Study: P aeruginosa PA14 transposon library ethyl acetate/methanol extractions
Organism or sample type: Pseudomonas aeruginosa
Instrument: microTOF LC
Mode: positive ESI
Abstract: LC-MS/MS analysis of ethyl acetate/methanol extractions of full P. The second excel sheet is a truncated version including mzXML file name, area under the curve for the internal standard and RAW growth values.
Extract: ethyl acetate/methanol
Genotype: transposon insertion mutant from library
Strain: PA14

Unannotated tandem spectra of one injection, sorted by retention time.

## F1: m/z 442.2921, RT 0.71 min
70.068 10
86.102 42
147.080 33
167.110 10
198.118 10
211.117 11
226.110 12
227.104 13
228.098 11
229.160 20
230.119 54
231.122 11
244.137 100
343.212 11

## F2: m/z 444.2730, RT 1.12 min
70.065 10
86.102 11
140.078 12
146.062 11
147.075 14
159.098 10
167.083 10
173.127 9
184.113 18
213.092 13
215.140 65
217.152 12
229.120 9
230.117 100

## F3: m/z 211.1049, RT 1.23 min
86.102 14
135.098 16
166.078 9
168.069 100
169.074 20
179.057 11
181.079 13
183.095 57
184.125 14
194.126 11
196.069 63
198.089 12

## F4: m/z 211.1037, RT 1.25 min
107.055 17
111.076 12
140.047 10
141.060 14
167.067 10
168.072 100
169.073 13
182.117 6
183.097 15
191.048 8
196.070 21
197.077 43

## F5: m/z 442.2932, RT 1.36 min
70.070 17
86.098 14
130.049 7
133.059 5
147.076 11
151.081 6
173.136 5
183.166 6
185.172 18
213.094 28
230.116 100
231.119 8
233.074 11
244.130 7

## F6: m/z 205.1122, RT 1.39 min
91.056 24
115.056 35
116.068 17
117.060 32
118.069 100
119.075 23
132.085 30
143.076 57
144.082 83
145.086 17
146.061 68
147.066 18
170.066 21
188.074 32

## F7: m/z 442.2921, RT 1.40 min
63.007 7
70.069 13
72.086 5
86.099 11
185.095 9
185.171 9
188.072 8
200.136 9
212.118 6
213.092 23
227.108 7
230.117 100
231.117 12
244.132 12

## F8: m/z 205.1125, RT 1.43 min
115.059 25
116.061 11
117.061 13
118.069 100
119.075 13
130.068 12
132.084 23
142.070 24
143.076 59
144.083 33
146.064 88
159.096 11
170.063 12
188.071 20

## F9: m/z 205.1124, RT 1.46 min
91.056 14
115.057 39
116.064 12
117.062 41
118.069 83
130.069 28
132.082 20
143.076 74
144.083 70
146.064 100
147.063 13
159.093 22
170.063 58
189.079 11

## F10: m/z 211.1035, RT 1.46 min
118.058 11
142.061 8
162.997 8
166.063 10
167.125 8
168.072 100
169.067 10
181.084 8
182.087 20
183.093 44
192.947 7
196.070 46
197.068 35

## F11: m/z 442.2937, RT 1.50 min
133.065 4
173.146 4
185.171 9
197.121 5
213.092 11
214.098 8
230.116 100
231.117 14
232.121 5
233.066 6
244.128 8
316.883 5
329.176 5
385.676 4

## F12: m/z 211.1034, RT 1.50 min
77.044 5
97.977 4
101.953 5
114.092 5
168.074 100
169.079 4
177.100 6
181.075 17
182.086 14
183.097 40
184.088 4
192.106 6
196.063 28
197.076 14

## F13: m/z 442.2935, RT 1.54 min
70.066 9
86.106 10
133.068 11
147.076 8
173.136 7
185.168 15
212.100 9
213.092 23
214.111 12
230.118 100
231.124 14
233.072 13
234.067 14
295.263 7

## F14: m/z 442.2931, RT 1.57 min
86.100 7
133.059 4
147.078 6
151.089 3
184.120 4
185.094 3
185.169 17
186.171 5
197.130 7
213.089 16
230.116 100
231.126 3
233.069 10
244.136 14

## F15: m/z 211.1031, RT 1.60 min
97.039 3
143.058 3
167.066 5
168.071 100
169.077 14
181.076 8
182.087 5
183.095 28
184.096 4
193.079 3
195.060 3
196.066 43
197.069 7
198.068 4

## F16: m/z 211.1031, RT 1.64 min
140.055 5
141.060 4
153.070 3
156.161 2
167.063 2
168.072 100
169.076 16
181.085 7
182.082 10
183.097 50
184.095 6
192.071 5
196.066 48
197.073 9

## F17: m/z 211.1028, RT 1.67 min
119.061 2
166.063 3
167.071 4
168.071 100
169.074 14
179.063 3
181.084 3
182.087 7
183.094 39
184.096 4
193.075 3
194.110 3
196.068 49
197.070 11

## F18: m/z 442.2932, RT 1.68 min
70.071 9
72.086 8
86.100 25
130.049 8
133.067 13
147.083 14
173.132 10
185.167 7
186.163 7
213.089 34
230.118 100
231.127 8
233.071 35
244.134 78

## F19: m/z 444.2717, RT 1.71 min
70.068 9
87.055 6
130.052 14
147.080 44
173.133 21
185.099 4
201.128 7
213.091 5
224.111 5
227.109 13
230.118 15
231.111 4
244.133 100
245.140 9

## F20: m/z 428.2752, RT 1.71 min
129.106 6
130.052 7
147.079 21
171.070 6
172.081 9
185.124 7
216.148 8
227.112 12
244.133 100
245.136 20
277.148 6
279.147 6
314.139 7
337.239 6

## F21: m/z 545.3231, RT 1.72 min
119.085 13
150.057 9
181.099 8
195.079 22
199.110 7
202.122 8
213.094 13
215.142 100
216.142 7
230.116 52
252.097 8
316.187 17
332.166 7
340.113 7

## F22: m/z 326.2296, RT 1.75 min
70.071 23
132.078 8
146.032 13
146.101 7
183.148 7
190.034 7
197.130 11
199.108 8
204.082 9
213.126 100
214.130 23
230.033 8
257.127 8
271.101 7

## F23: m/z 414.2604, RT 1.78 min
70.071 4
72.086 6
117.073 4
130.054 14
143.120 16
144.120 4
147.079 18
212.100 4
213.126 35
214.131 4
227.106 24
244.135 100
245.133 15
321.164 5

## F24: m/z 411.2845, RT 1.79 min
84.044 6
86.096 8
104.056 6
117.073 6
130.049 11
147.080 41
177.041 6
184.150 6
213.127 71
214.131 14
227.107 13
244.131 100
275.125 12
323.155 7

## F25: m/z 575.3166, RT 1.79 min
120.078 26
195.108 13
216.104 13
217.131 32
226.123 22
245.132 37
261.129 10
284.153 10
314.155 11
331.166 48
359.207 15
428.220 100
429.218 15
442.255 10

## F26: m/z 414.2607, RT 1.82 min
70.070 5
84.046 5
86.102 6
115.088 6
116.075 4
130.055 13
143.119 17
147.082 39
171.149 5
213.125 45
214.132 5
227.110 17
244.132 100
245.136 9

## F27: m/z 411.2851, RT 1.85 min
70.067 3
71.077 2
72.080 3
116.074 15
140.070 2
147.081 3
156.074 2
171.151 13
197.143 2
213.126 100
214.133 8
215.140 2
244.132 4
396.225 2

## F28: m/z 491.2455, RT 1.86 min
70.069 11
120.084 19
164.032 15
171.077 13
182.049 93
183.153 12
217.139 15
229.160 100
230.158 12
244.131 47
245.128 11
246.038 18
341.181 34
342.198 11

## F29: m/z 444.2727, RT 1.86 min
70.069 17
130.063 11
147.081 12
153.078 12
173.134 30
185.086 11
185.166 25
227.106 22
231.099 39
244.135 100
245.128 20
262.129 11
263.112 21
272.193 11

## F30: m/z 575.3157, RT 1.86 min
70.065 19
120.087 23
187.112 23
216.100 17
217.137 75
226.123 22
234.111 25
245.131 63
314.146 16
331.166 62
332.161 23
360.150 12
428.218 100
429.219 22

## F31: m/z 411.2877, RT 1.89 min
70.069 9
72.085 3
116.077 8
171.153 14
199.151 3
213.128 100
214.130 13
215.131 2

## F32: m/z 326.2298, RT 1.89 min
98.065 12
110.077 11
116.075 28
130.100 11
146.032 11
147.027 11
180.051 11
183.152 12
208.100 11
213.127 100
214.132 13
215.145 24
219.214 13
229.158 25

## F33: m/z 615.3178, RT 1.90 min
129.107 13
150.064 5
209.099 10
240.136 9
247.116 100
248.117 20
249.110 7
286.147 10
323.174 6
351.177 9
358.147 6
369.178 19
370.177 5
376.160 7

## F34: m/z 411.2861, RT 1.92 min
70.071 7
72.083 2
116.075 11
122.078 2
171.155 13
179.125 2
180.116 2
203.118 3
213.128 100
214.133 11
215.134 2
242.083 2
255.108 2
339.855 2

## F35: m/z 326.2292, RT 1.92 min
69.071 6
70.069 13
72.086 9
86.100 20
98.062 6
116.078 9
146.027 10
172.043 8
211.145 11
213.128 100
214.130 10
215.140 7
229.154 14
257.056 7

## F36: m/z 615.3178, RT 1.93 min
129.103 13
150.066 5
181.108 5
222.133 7
229.157 9
240.139 9
247.115 100
248.112 7
249.103 6
286.145 6
340.149 5
341.193 6
351.166 5
369.182 18

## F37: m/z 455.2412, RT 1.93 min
84.050 7
167.081 7
169.125 7
189.091 6
195.078 7
197.122 7
215.143 100
216.145 21
217.143 7
227.108 7
235.122 8
241.093 7
245.118 13
285.089 7

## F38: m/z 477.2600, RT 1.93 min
150.060 30
151.066 44
157.103 44
168.070 12
188.076 11
214.059 35
217.109 11
229.159 100
230.156 15
237.125 30
247.128 14
249.091 26
312.136 13
378.142 20

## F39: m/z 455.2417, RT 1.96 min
70.071 15
152.007 4
167.087 5
169.139 7
172.097 4
181.101 9
195.079 16
197.131 5
211.148 8
213.093 9
215.144 100
216.145 12
245.114 9
292.133 4

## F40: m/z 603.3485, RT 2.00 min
147.082 14
169.139 11
197.134 17
198.134 7
227.104 9
244.133 100
245.135 10
261.123 13
326.173 6
360.197 9
407.191 8
457.248 9
489.233 7
504.242 6

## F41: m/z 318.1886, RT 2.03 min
70.071 28
84.085 18
120.082 12
125.074 39
147.116 12
153.101 13
181.101 25
182.096 11
227.121 43
244.166 43
255.123 12
300.174 100
301.175 15
302.179 12

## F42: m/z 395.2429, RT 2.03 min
110.076 70
155.095 89
204.082 16
209.093 15
217.119 37
221.103 19
248.114 15
249.105 44
266.132 100
322.178 15
328.163 14
339.206 23
345.168 23
363.178 16

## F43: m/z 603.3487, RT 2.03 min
136.078 7
147.080 10
169.139 9
197.130 23
198.133 3
227.104 5
233.129 9
244.133 100
245.135 13
261.126 4
360.198 6
407.192 8
504.240 3
505.249 4

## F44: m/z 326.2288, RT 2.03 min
86.099 23
146.030 29
172.045 28
183.151 100
185.164 23
190.036 30
208.112 52
209.097 31
213.126 37
215.143 33
229.160 43
277.176 23
321.203 24
322.178 32

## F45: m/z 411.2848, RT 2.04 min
71.072 5
72.086 4
116.073 9
171.151 12
177.109 3
185.167 4
200.149 3
213.128 100
214.132 12
215.128 5
217.114 4
225.085 4
229.146 3
249.145 4

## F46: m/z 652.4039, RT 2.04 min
167.119 5
208.111 15
209.099 5
211.146 9
217.123 39
226.121 6
276.175 11
314.174 100
315.178 18
321.195 9
322.181 11
339.207 24
634.351 16
635.348 5

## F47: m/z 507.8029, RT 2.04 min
167.116 22
181.102 20
207.208 20
209.102 47
217.119 100
235.127 28
237.120 31
266.132 48
314.173 55
345.161 23
346.160 35
363.181 33
474.211 29
491.241 32

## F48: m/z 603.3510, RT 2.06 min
136.080 6
147.079 17
169.136 10
197.131 21
227.105 5
229.120 2
233.132 10
244.133 100
245.136 13
261.128 6
360.195 4
407.194 8
457.250 3
504.250 6

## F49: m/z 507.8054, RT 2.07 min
110.073 22
155.096 31
199.108 16
217.122 100
246.127 20
266.131 57
314.173 75
315.175 17
328.186 16
345.165 28
346.151 21
363.181 36
473.228 24
474.209 50

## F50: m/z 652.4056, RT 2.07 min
181.103 5
191.083 6
208.111 10
209.106 5
211.150 7
217.122 28
218.124 7
276.175 6
314.173 100
315.177 17
322.181 16
339.211 14
436.260 5
634.356 15

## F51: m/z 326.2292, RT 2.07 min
70.069 15
86.099 22
116.074 32
120.085 9
146.032 14
172.049 29
183.155 100
185.164 9
190.036 21
208.113 24
209.096 14
215.141 31
229.158 41
276.172 22

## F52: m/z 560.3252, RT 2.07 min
86.098 3
140.075 3
199.106 4
203.106 27
204.111 3
211.143 2
217.122 100
218.127 8
219.125 3
231.100 54
232.102 3
245.117 3
330.208 3
344.188 3

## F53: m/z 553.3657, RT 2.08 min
147.080 16
167.083 14
183.153 15
201.127 7
211.147 20
212.107 27
226.124 5
227.104 5
228.115 6
244.134 100
245.139 13
310.221 6
327.170 12
440.249 5

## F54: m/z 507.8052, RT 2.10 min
110.077 38
155.096 31
191.085 17
217.122 100
235.120 17
237.122 30
266.126 52
314.173 45
327.160 17
345.170 18
363.182 42
473.226 17
474.216 27
491.240 18

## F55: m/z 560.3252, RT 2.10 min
86.102 3
141.082 3
169.101 3
185.095 4
199.110 4
203.106 26
217.123 100
218.123 9
219.135 4
231.102 46
232.106 5
245.121 10
330.210 8
344.186 5

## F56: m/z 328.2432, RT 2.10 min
70.068 23
86.102 12
154.074 7
169.136 9
170.138 10
181.101 15
183.157 24
208.119 17
209.103 7
213.123 15
215.142 34
229.160 100
276.181 11
322.173 17

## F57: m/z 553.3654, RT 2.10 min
70.068 3
147.079 15
167.084 4
169.135 6
183.153 9
198.131 3
201.127 3
211.148 29
212.107 9
227.102 10
229.156 12
244.133 100
245.140 10
310.215 4

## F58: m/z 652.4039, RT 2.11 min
207.103 9
208.110 21
209.099 8
217.123 32
226.125 9
227.137 7
276.170 17
314.176 100
315.179 18
321.202 8
322.185 10
339.200 10
427.258 6
634.357 15

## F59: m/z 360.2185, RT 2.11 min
70.065 6
84.085 6
116.075 6
120.082 7
146.063 7
201.117 7
217.133 12
229.158 100
230.163 19
247.112 8
249.096 8
263.142 6
275.136 8
302.104 6

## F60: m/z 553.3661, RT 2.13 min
130.053 3
147.080 16
169.136 4
183.153 17
197.132 5
211.148 28
212.148 4
227.107 4
229.154 3
244.134 100
245.132 11
310.212 9
343.193 6
440.253 3

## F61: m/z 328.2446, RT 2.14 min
70.068 27
86.100 22
88.023 8
169.132 10
185.164 11
190.036 11
206.026 9
208.114 8
213.115 9
215.142 100
216.142 23
229.156 63
230.160 16
276.173 11

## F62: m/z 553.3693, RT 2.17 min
70.069 3
130.054 2
147.079 14
169.137 3
183.154 11
197.130 3
211.149 22
227.105 5
244.134 100
245.135 8
292.206 3
310.217 4

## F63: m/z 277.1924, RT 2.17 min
70.069 68
84.049 37
86.101 42
130.053 56
137.074 19
147.080 41
151.132 24
169.136 77
183.153 100
197.133 34
211.147 83
212.151 25
227.103 29
244.130 72

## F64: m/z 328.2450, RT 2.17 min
70.069 20
86.101 12
169.138 7
172.047 5
173.056 5
183.153 6
184.154 4
185.043 4
185.107 4
215.142 100
216.146 19
218.121 4
229.158 11
268.170 4

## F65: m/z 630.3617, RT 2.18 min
129.111 8
147.078 13
217.131 7
227.109 13
240.141 15
244.135 100
245.134 22
246.147 7
284.100 5
369.201 9
387.204 7
391.200 12
392.201 6
484.256 9

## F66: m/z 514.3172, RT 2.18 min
155.083 40
169.136 22
187.077 14
197.133 40
243.138 47
254.159 18
256.131 15
261.147 18
284.127 97
285.127 15
302.135 23
383.188 20
415.223 100
416.223 21

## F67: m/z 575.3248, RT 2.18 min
120.086 18
217.132 89
218.141 22
226.115 18
229.155 16
244.129 17
245.131 46
314.135 17
323.169 19
331.165 48
350.210 15
428.218 100
429.227 17
447.261 29

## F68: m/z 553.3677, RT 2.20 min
147.081 14
169.137 4
183.152 12
197.135 4
211.148 30
212.146 4
227.107 4
230.120 3
244.134 100
245.133 10
246.136 5
310.216 3
343.201 4
440.249 3

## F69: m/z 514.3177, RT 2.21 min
102.061 12
155.085 37
169.137 16
183.149 13
187.075 17
197.131 43
243.137 27
256.134 19
284.127 70
285.131 11
318.165 14
397.206 13
415.222 100
416.234 22

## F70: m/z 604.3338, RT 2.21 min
136.078 42
169.137 62
197.133 39
227.106 69
229.124 22
233.131 81
245.118 19
261.127 100
326.175 94
327.178 15
360.194 38
441.236 29
489.233 74
490.240 21

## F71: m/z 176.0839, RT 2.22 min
93.056 5
120.051 20
130.069 19
131.069 10
140.048 10
148.080 6
158.079 5
159.071 100
160.075 25
174.093 7

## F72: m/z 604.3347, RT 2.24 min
116.074 17
136.079 45
169.136 52
197.131 79
201.131 13
227.105 60
233.133 77
245.116 15
261.128 73
326.174 100
327.178 14
360.195 34
441.234 31
489.238 51

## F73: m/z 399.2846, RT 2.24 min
72.084 15
114.092 4
143.119 9
155.104 4
183.153 11
194.144 4
195.113 4
229.159 100
230.161 12
242.123 4
266.128 4
287.127 4
296.129 4
344.146 4

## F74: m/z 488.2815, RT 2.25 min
118.082 11
120.085 47
130.049 12
147.082 31
195.135 12
211.145 20
217.137 44
218.142 37
244.134 100
245.130 65
285.186 13
323.178 14
341.187 61
342.184 15

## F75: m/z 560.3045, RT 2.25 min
70.071 4
120.089 8
141.107 8
169.102 25
217.136 7
229.159 4
245.118 100
246.125 13
263.148 4
264.156 6
316.175 11
360.202 4
392.182 8
489.241 4

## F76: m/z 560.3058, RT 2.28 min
70.071 3
120.086 5
141.107 14
148.062 2
169.100 22
170.104 2
217.136 7
245.118 100
246.122 9
316.168 8
392.187 8

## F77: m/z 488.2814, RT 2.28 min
70.071 19
86.102 9
120.087 27
147.076 16
211.149 14
217.136 72
218.141 12
227.107 14
233.127 9
244.135 84
245.128 33
246.132 22
341.185 100
342.185 15

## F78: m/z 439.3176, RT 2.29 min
116.072 22
168.107 14
183.152 63
186.067 14
195.104 19
211.151 43
213.129 62
214.119 15
215.144 16
217.130 17
229.156 100
245.157 15
311.696 18
326.211 97

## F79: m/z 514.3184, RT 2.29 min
70.071 14
86.102 12
155.088 15
187.075 29
215.137 16
229.158 100
241.132 17
243.132 25
256.130 12
270.136 16
284.129 43
318.167 14
415.222 52
488.202 14

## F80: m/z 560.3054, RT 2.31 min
70.070 4
120.084 6
141.107 11
169.101 33
217.141 4
245.118 100
246.120 13
298.162 4
314.180 2
316.177 6
392.186 6
393.179 2

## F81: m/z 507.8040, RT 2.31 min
181.107 22
191.093 32
211.173 22
217.123 100
229.159 21
235.130 23
266.129 68
314.175 76
315.173 22
328.180 29
345.170 21
363.185 31
446.213 21
474.215 39

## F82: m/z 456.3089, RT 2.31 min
84.048 19
115.089 25
132.105 24
169.137 24
197.130 47
198.128 38
226.125 89
242.157 66
243.144 41
244.135 22
260.170 31
263.141 20
340.191 39
357.222 100

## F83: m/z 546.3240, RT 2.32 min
110.077 9
116.077 26
136.083 13
143.125 11
233.130 97
234.135 19
261.126 100
262.129 16
279.142 38
285.132 13
323.201 14
376.195 30
377.180 11
472.249 9

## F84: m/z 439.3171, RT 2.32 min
70.071 16
86.100 21
98.062 12
169.100 9
183.155 51
184.168 11
211.147 99
212.149 13
213.129 18
229.157 100
326.211 48
328.206 15
352.235 10
395.224 10

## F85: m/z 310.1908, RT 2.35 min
70.070 21
84.083 14
104.058 10
120.085 22
129.106 16
130.090 18
147.118 37
181.104 8
209.136 8
217.137 22
218.135 5
226.157 18
244.169 100
300.176 14

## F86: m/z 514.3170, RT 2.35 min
150.088 6
159.080 8
183.155 24
187.073 17
201.079 7
205.076 6
229.160 100
230.161 15
248.121 7
255.107 8
267.114 13
284.132 6
301.119 7
318.167 7

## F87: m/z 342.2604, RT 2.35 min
86.101 29
110.077 6
129.070 6
140.146 7
173.077 7
176.084 7
183.155 13
211.139 6
229.158 100
230.165 23
260.203 6
272.078 6
299.153 6
327.155 5

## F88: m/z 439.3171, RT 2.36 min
70.071 12
86.102 13
98.064 13
126.060 13
183.150 49
184.151 11
195.115 12
211.150 44
212.149 27
213.133 39
229.158 100
230.156 14
326.214 61
327.213 27

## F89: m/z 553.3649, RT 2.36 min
183.152 9
211.146 11
212.108 9
213.129 5
229.158 100
230.120 10
245.123 5
267.132 7
309.145 10
325.192 13
326.194 4
343.207 7
440.250 13
441.252 4

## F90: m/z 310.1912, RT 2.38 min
70.067 15
84.086 24
104.059 12
120.085 54
125.076 9
129.107 14
130.091 18
147.118 32
217.137 42
226.161 16
227.141 11
244.170 100
245.167 17
300.174 18

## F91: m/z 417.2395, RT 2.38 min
70.071 5
104.056 6
116.072 7
120.083 10
127.091 53
128.094 8
155.085 100
156.085 9
217.132 8
229.164 8
245.127 9
274.161 11
302.137 6
339.244 5
